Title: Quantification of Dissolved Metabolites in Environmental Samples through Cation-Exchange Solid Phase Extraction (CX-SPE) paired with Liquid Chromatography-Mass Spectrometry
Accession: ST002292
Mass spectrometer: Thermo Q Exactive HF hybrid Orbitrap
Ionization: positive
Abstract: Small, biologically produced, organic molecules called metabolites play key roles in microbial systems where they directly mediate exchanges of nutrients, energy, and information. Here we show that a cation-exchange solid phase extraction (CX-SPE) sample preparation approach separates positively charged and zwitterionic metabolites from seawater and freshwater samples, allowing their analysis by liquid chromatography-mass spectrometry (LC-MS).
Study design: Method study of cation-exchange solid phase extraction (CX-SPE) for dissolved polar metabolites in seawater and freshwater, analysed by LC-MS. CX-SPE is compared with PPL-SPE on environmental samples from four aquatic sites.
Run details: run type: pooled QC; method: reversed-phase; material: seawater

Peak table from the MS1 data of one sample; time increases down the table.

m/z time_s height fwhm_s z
305.115 541 1.6e5 3 1
328.191 541 1.4e5 3 1
222.583 541 9.0e4 3 -
498.119 541 7.1e4 3 -
253.126 542 7.5e4 4 -
223.075 543 7.1e4 3 -
255.102 543 1.2e5 3 -
318.281 543 9.2e4 4 -
253.180 543 6.7e4 3 -
94.546 544 1.2e5 23 -
188.563 544 3.7e5 3 -
437.043 544 1.0e5 7 -
168.016 544 6.2e5 384 -
348.159 544 7.1e4 7 -
327.008 545 7.3e4 3 -
209.077 545 1.2e5 22 -
208.615 545 7.3e4 5 -
329.005 545 7.2e4 4 -
453.148 545 6.5e4 3 -
102.092 546 2.4e5 4 -
255.195 546 6.9e4 5 -
156.984 547 3.3e5 389 -
156.991 547 1.6e5 36 -
209.190 547 1.5e5 5 -
272.258 547 1.1e5 6 -
263.107 547 1.0e5 3 -
254.211 547 6.9e4 3 -
376.259 547 4.0e5 3 1
421.317 547 2.2e5 3 1
281.117 547 1.3e5 3 1
210.058 547 6.9e4 44 -
426.206 547 6.8e4 4 -
111.021 548 4.5e5 3 -
272.222 548 1.4e5 3 1
440.062 549 7.2e4 3 -
183.988 549 6.4e4 11 -
102.533 549 4.2e5 373 -
234.185 549 7.6e4 7 -
460.212 550 1.3e5 3 -
287.164 550 7.0e4 4 -
261.149 551 1.2e5 3 -
209.154 551 7.0e4 8 -
143.011 552 2.7e5 356 -
295.190 552 1.4e5 5 -
448.218 553 3.9e5 3 1
339.153 553 3.7e5 4 1
331.133 553 2.4e5 5 1
440.171 553 2.2e5 5 1
476.250 553 1.3e5 3 1
259.165 553 7.3e4 5 -
233.211 553 6.4e4 3 -
289.176 553 1.5e5 4 -
431.191 553 1.1e5 3 1
334.234 553 8.7e4 4 -
286.201 553 7.2e4 3 -
318.300 553 6.8e4 3 -
111.021 553 4.4e5 8 -
102.092 553 2.1e5 3 -
269.175 553 9.8e4 3 -
188.563 553 3.8e5 10 -
453.173 553 1.1e5 3 -
102.092 554 2.4e5 2 -
168.010 554 8.8e4 353 -
247.169 554 9.8e4 3 -
460.270 558 6.9e4 3 -
460.194 558 1.3e5 4 1
111.021 561 4.4e5 2 -
275.118 561 2.4e5 3 1
102.092 561 2.4e5 10 -
272.258 562 4.2e5 4 1
111.021 562 3.9e5 2 -
253.122 563 3.9e5 3 1
304.191 563 1.7e5 4 1
498.176 563 1.3e5 5 -
181.014 563 6.9e4 59 -
188.563 564 3.4e5 10 -
247.169 564 9.2e4 5 -
242.177 565 1.2e5 9 -
348.217 566 3.3e5 3 1
237.127 566 2.9e5 3 1
328.191 566 1.2e5 3 1
170.096 566 1.2e5 7 -
382.057 566 4.9e5 5 1
222.583 566 1.6e5 3 2
305.115 566 1.0e5 3 -
489.229 566 6.7e4 6 -
288.253 567 2.6e5 4 -
488.226 567 2.5e5 7 -
392.243 568 3.1e5 3 1
301.180 568 1.7e5 3 1
278.248 569 2.5e5 9 1
472.212 569 1.5e5 4 1
437.175 569 8.5e4 4 1
447.199 569 6.9e4 7 -
392.288 569 6.6e4 79 -
410.052 570 9.3e4 4 1
436.270 570 1.2e5 3 1
265.180 571 8.5e4 4 -
102.092 571 2.3e5 8 -
410.160 571 1.1e5 4 1
